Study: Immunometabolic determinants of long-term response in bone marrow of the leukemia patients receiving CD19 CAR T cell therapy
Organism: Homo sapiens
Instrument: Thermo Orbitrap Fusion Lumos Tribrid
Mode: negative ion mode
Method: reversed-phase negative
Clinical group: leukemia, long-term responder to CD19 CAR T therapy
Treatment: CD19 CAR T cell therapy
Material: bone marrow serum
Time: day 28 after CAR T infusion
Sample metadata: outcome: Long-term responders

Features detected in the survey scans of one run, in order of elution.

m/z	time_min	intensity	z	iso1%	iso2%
396.992	12.59	9.0e5	-	-	-
352.986	12.59	7.3e5	-	-	-
388.986	12.59	6.2e5	-	-	-
719.037	12.59	5.0e5	-	-	-
367.158	12.59	4.4e5	-	-	-
631.042	12.59	3.8e5	-	-	-
854.591	12.59	3.3e5	-	-	-
221.004	12.59	3.2e5	-	-	-
625.051	12.61	4.9e5	-	-	-
330.982	12.61	4.4e5	-	-	-
621.020	12.61	4.3e5	-	-	-
598.997	12.61	3.2e5	-	-	-
306.982	12.62	4.0e5	-	-	-
531.047	12.62	3.5e5	-	-	-
263.012	12.63	3.1e5	-	-	-
447.009	12.64	1.1e6	-	-	-
428.999	12.64	1.1e6	-	-	-
527.015	12.64	1.1e6	-	-	-
487.002	12.64	9.8e5	-	-	-
457.012	12.64	9.6e5	-	-	-
402.984	12.64	9.6e5	-	-	-
394.995	12.64	9.4e5	-	-	-
489.018	12.64	8.4e5	-	-	-
340.985	12.64	8.1e5	-	-	-
444.993	12.64	7.9e5	-	-	-
364.985	12.64	5.7e5	-	-	-
655.024	12.64	5.6e5	-	-	-
621.039	12.64	5.1e5	-	-	-
551.015	12.64	5.0e5	-	-	-
205.009	12.64	4.2e5	-	-	-
443.033	12.64	3.7e5	-	-	-
465.305	12.64	3.5e5	-	-	-
423.027	12.64	3.1e5	-	-	-
380.998	12.65	1.2e6	-	-	-
415.002	12.65	1.2e6	-	-	-
437.005	12.65	1.0e6	-	-	-
477.000	12.65	9.9e5	-	-	-
392.998	12.65	9.2e5	-	-	-
372.991	12.65	9.0e5	-	-	-
350.989	12.65	8.8e5	-	-	-
339.200	12.65	8.3e5	-	-	-
539.016	12.65	7.2e5	-	-	-
414.984	12.65	6.2e5	-	-	-
378.983	12.65	5.2e5	-	-	-
631.004	12.65	4.3e5	-	-	-
571.041	12.65	4.1e5	-	-	-
164.997	12.65	3.8e5	-	-	-
575.054	12.65	3.7e5	-	-	-
587.036	12.65	3.6e5	-	-	-
579.499	12.65	3.6e5	-	-	-
525.037	12.65	3.3e5	-	-	-
436.987	12.66	1.1e6	-	-	-
477.018	12.66	1.1e6	-	-	-
382.995	12.66	1.0e6	-	-	-
425.005	12.66	9.2e5	-	-	-
499.021	12.66	9.1e5	-	-	-
523.022	12.66	7.6e5	-	-	-
506.990	12.66	7.4e5	-	-	-
410.990	12.66	7.3e5	-	-	-
404.981	12.66	6.9e5	-	-	-
687.031	12.66	5.7e5	-	-	-
571.022	12.66	5.0e5	-	-	-
553.032	12.66	3.7e5	-	-	-
741.039	12.66	3.7e5	-	-	-
493.012	12.67	1.2e6	-	-	-
525.019	12.67	1.2e6	-	-	-
509.006	12.67	1.1e6	-	-	-
583.040	12.67	9.8e5	-	-	-
446.990	12.67	9.7e5	-	-	-
577.012	12.67	9.5e5	-	-	-
469.011	12.67	9.2e5	-	-	-
348.992	12.67	8.2e5	-	-	-
643.041	12.67	8.1e5	-	-	-
486.984	12.67	7.5e5	-	-	-
400.987	12.67	7.3e5	-	-	-
366.983	12.67	5.5e5	-	-	-
242.987	12.67	5.2e5	-	-	-
464.981	12.67	4.7e5	-	-	-
637.034	12.67	4.1e5	-	-	-
208.984	12.67	4.0e5	-	-	-
411.027	12.67	3.7e5	-	-	-
429.036	12.67	3.6e5	-	-	-
406.977	12.67	3.5e5	-	-	-
461.043	12.67	3.2e5	-	-	-
404.999	12.68	8.9e5	-	-	-
398.989	12.68	8.0e5	-	-	-
422.990	12.68	6.6e5	-	-	-
737.027	12.68	5.4e5	-	-	-
394.977	12.68	5.0e5	-	-	-
370.978	12.68	4.5e5	-	-	-
426.983	12.69	8.2e5	-	-	-
360.992	12.69	7.4e5	-	-	-
589.032	12.69	6.9e5	-	-	-
597.056	12.69	4.7e5	-	-	-
391.020	12.69	4.0e5	-	-	-
615.046	12.70	7.1e5	-	-	-
438.983	12.70	5.6e5	-	-	-
328.986	12.70	4.9e5	-	-	-
520.987	12.70	3.8e5	-	-	-
557.006	12.71	6.6e5	-	-	-
